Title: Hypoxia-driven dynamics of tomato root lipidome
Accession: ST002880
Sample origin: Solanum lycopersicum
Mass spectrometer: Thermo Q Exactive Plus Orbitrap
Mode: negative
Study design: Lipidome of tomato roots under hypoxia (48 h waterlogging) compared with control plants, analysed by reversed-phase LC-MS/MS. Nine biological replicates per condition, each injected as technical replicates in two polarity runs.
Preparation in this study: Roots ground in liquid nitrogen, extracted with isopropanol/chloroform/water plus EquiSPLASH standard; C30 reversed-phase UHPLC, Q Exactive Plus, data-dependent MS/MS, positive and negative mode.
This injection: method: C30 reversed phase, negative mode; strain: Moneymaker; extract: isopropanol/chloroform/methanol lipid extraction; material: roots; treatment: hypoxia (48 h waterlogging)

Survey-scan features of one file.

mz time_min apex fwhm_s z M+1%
142.9277 16.42 3.7e5 4 - -
213.9101 16.42 2.0e5 58 - -
303.8984 16.42 1.2e5 55 1 30
199.8503 16.42 9.3e4 45 - -
214.9087 16.42 6.8e4 23 - -
201.8583 16.42 6.0e4 34 - -
115.9593 16.42 5.7e4 24 - -
133.9223 16.43 3.7e5 30 1 11
134.8933 16.43 3.3e5 9 - -
113.0229 16.43 1.9e5 5 - -
160.8915 16.45 8.4e4 36 - -
756.5548 16.48 2.8e5 10 1 40
118.9227 16.50 4.0e5 3 - -
145.9300 16.50 2.0e5 103 - -
585.3773 16.50 1.1e5 10 - -
257.9084 16.50 9.6e4 68 - -
101.9226 16.50 7.5e4 58 - -
142.9278 16.51 3.6e5 19 - -
134.8937 16.51 3.0e5 5 - -
117.9177 16.51 2.3e5 20 - -
146.9206 16.51 1.9e5 46 - -
134.9205 16.51 9.1e4 58 - -
112.9807 16.52 1.4e5 3 - -
145.9256 16.52 9.6e4 57 - -
101.9400 16.52 6.6e4 44 - -
336.8556 16.53 1.2e5 36 - -
158.9895 16.53 9.3e4 3 - -
160.9344 16.53 8.6e4 57 - -
189.9203 16.54 5.3e5 93 - -
112.9803 16.54 1.7e5 7 - -
114.9884 16.54 1.3e5 176 - -
158.9675 16.54 6.3e4 17 - -
190.9203 16.54 6.2e4 66 - -
118.9229 16.55 3.5e5 9 - -
149.9357 16.55 3.4e5 66 - -
131.9143 16.55 1.8e5 48 - -
121.0281 16.55 1.6e5 188 - -
130.9277 16.55 1.6e5 24 - -
103.0386 16.55 1.2e5 164 - -
334.8546 16.55 8.6e4 36 - -
333.8558 16.55 8.5e4 36 - -
330.8568 16.55 7.9e4 21 - -
114.9326 16.56 2.7e5 61 - -
112.9462 16.56 1.4e5 5 - -
113.0239 16.56 1.1e5 2 - -
112.9800 16.60 1.8e5 8 - -
127.0387 16.61 6.4e4 11 - -
134.8937 16.62 2.2e5 3 - -
112.9449 16.64 1.5e5 8 - -
744.5552 16.64 7.4e4 10 1 48
290.8656 16.68 5.5e4 32 - -
113.0233 16.69 2.0e5 8 - -
827.5896 16.70 1.1e5 10 1 46
158.9897 16.70 1.0e5 3 - -
112.9808 16.74 1.7e5 6 - -
112.9803 16.74 1.9e5 17 - -
113.0222 16.74 1.6e5 3 - -
299.9190 16.74 5.7e4 23 - -
206.8826 16.74 5.5e4 36 - -
127.0387 16.76 5.4e4 6 - -
248.9602 16.77 4.0e5 21 1 5
112.9874 16.77 1.7e5 47 - -
858.6229 16.77 6.1e4 10 - -
112.9461 16.78 1.5e5 2 - -
113.9248 16.79 2.0e5 2 - -
180.9723 16.79 9.6e4 19 - -
112.9443 16.80 1.2e5 3 - -
146.9222 16.81 9.7e4 31 - -
117.9349 16.82 3.4e5 2 - -
991.6575 16.82 9.1e4 12 1 71
116.9196 16.84 4.6e5 2 - -
113.0230 16.84 2.1e5 13 - -
756.5549 16.84 8.1e4 11 - -
127.0386 16.84 5.4e4 4 - -
117.9350 16.85 3.8e5 2 - -
142.9277 16.85 2.0e5 4 - -
722.5553 16.86 1.4e5 9 1 47
654.5678 16.88 6.2e4 11 1 53
815.5911 16.88 5.4e4 9 1 45
112.9803 16.90 1.9e5 10 - -
158.9673 16.90 6.4e4 10 - -
294.9502 16.91 9.5e4 10 1 17
117.9349 16.92 5.2e5 9 - -
937.5336 16.94 5.0e5 7 1 66
113.9248 16.94 3.0e5 10 - -
928.6343 16.94 1.8e5 11 1 48
112.9453 16.94 1.6e5 16 - -
261.9141 16.94 1.3e5 12 - -
341.8572 16.94 8.0e4 17 - -
749.5000 16.94 6.8e4 12 1 50
158.9106 16.94 5.8e4 7 - -
974.6241 16.95 1.9e5 14 1 75
681.5117 16.95 9.8e4 9 1 35
280.8982 16.95 6.6e4 10 - -
158.9676 16.97 5.6e4 10 - -
136.8904 16.99 2.1e5 12 - -
849.5884 17.00 7.6e4 9 - -
112.9804 17.01 1.5e5 13 - -
135.8935 17.02 7.9e4 18 - -
134.9205 17.02 6.9e4 11 - -
127.0387 17.02 5.5e4 11 - -
862.6533 17.03 1.1e5 16 - -
932.6752 17.08 4.9e5 9 1 54
113.9248 17.08 3.4e5 4 - -
112.9803 17.08 1.7e5 10 - -
136.8904 17.09 1.6e5 14 - -
714.5070 17.09 1.0e5 9 1 48
130.9277 17.12 1.3e5 8 - -
134.8934 17.13 4.5e5 12 - -
840.5759 17.14 4.2e5 13 1 55
112.9803 17.14 1.8e5 13 - -
142.9278 17.15 2.8e5 18 - -
112.9457 17.15 1.8e5 8 - -
117.9349 17.18 5.2e5 11 - -
134.9205 17.18 8.2e4 6 - -
113.0230 17.19 2.2e5 15 - -
112.9446 17.19 1.6e5 7 - -
158.9896 17.19 1.1e5 30 - -
870.6225 17.22 6.2e4 10 - -
115.9592 17.22 5.6e4 10 - -
130.9277 17.23 1.5e5 15 - -
303.8984 17.23 1.0e5 18 - -
958.6901 17.23 6.0e4 11 - -
158.9676 17.23 5.9e4 17 - -
113.9248 17.24 3.9e5 14 - -
142.9278 17.24 3.7e5 8 - -
117.9177 17.24 2.4e5 29 - -
100.9245 17.24 2.2e5 52 1 9
146.9206 17.24 1.7e5 20 - -
190.8874 17.24 1.2e5 174 - -
336.8556 17.24 1.2e5 23 - -
134.9205 17.24 8.3e4 14 - -
330.8568 17.24 7.4e4 14 - -
115.9151 17.24 6.3e4 14 - -
119.9230 17.24 5.5e4 14 - -
101.9323 17.25 2.5e5 35 - -
199.8503 17.25 8.4e4 17 - -
127.0386 17.25 6.6e4 5 - -
206.8826 17.25 5.8e4 15 - -
112.9806 17.27 1.9e5 11 - -
333.8559 17.27 7.8e4 19 - -
158.9678 17.27 5.7e4 11 - -
335.8559 17.29 5.9e4 19 - -
113.0225 17.31 1.6e5 3 - -
461.4002 17.31 1.3e5 12 1 38
112.9803 17.32 1.8e5 7 - -
117.9177 17.33 2.1e5 21 - -
112.9457 17.33 1.6e5 3 - -
160.9344 17.33 7.4e4 18 - -
173.9252 17.36 8.4e4 42 - -
113.9248 17.37 3.2e5 10 - -
744.5552 17.38 4.3e5 10 1 46
828.5762 17.38 2.6e5 10 1 47
112.9802 17.38 2.0e5 13 - -
257.9084 17.38 9.2e4 39 - -
782.5703 17.38 7.0e4 8 1 42
127.0387 17.39 5.9e4 9 - -
860.6292 17.41 1.1e5 11 - -
158.9897 17.42 1.0e5 6 - -
515.4467 17.44 6.4e4 14 - -
146.9223 17.46 8.9e4 19 - -
158.9897 17.47 9.7e4 14 - -
248.9602 17.50 3.9e5 16 - -
121.0281 17.50 1.5e5 5 - -
197.9624 17.50 1.0e5 70 - -
294.9502 17.50 9.6e4 63 - -
112.9448 17.53 1.6e5 7 - -
113.0243 17.53 5.7e4 3 - -
117.9349 17.54 4.1e5 4 - -
844.6517 17.55 1.5e5 11 - -
846.6229 17.56 1.4e5 14 1 59
113.0228 17.56 2.2e5 3 - -
845.6549 17.57 7.8e4 11 1 36
112.9804 17.59 1.9e5 19 - -
112.9460 17.64 1.7e5 7 - -
130.9277 17.64 1.3e5 11 - -
142.9278 17.66 3.6e5 23 - -
113.9248 17.66 3.5e5 13 - -
112.9882 17.66 2.2e5 430 - -
134.8933 17.67 5.3e5 15 - -
117.9177 17.67 2.2e5 8 - -
112.9445 17.67 1.5e5 4 - -
765.5285 17.67 7.9e4 5 1 49
160.8915 17.67 7.0e4 16 - -
127.0386 17.67 6.1e4 5 - -
651.5360 17.68 4.6e5 9 1 48
113.0234 17.68 2.3e5 9 - -
874.6625 17.70 2.6e5 12 1 51
112.9459 17.70 1.7e5 4 - -
149.9357 17.71 3.3e5 65 - -
112.9801 17.71 2.0e5 19 - -
259.9005 17.71 1.8e5 19 1 10
280.8982 17.71 7.5e4 32 - -
227.9814 17.71 7.4e4 29 - -
158.9674 17.71 6.2e4 14 - -
113.9248 17.72 3.1e5 7 - -
200.8581 17.72 2.8e5 18 - -
271.0158 17.72 1.4e5 127 - -
113.0219 17.72 1.4e5 2 - -
342.8549 17.72 9.4e4 14 - -
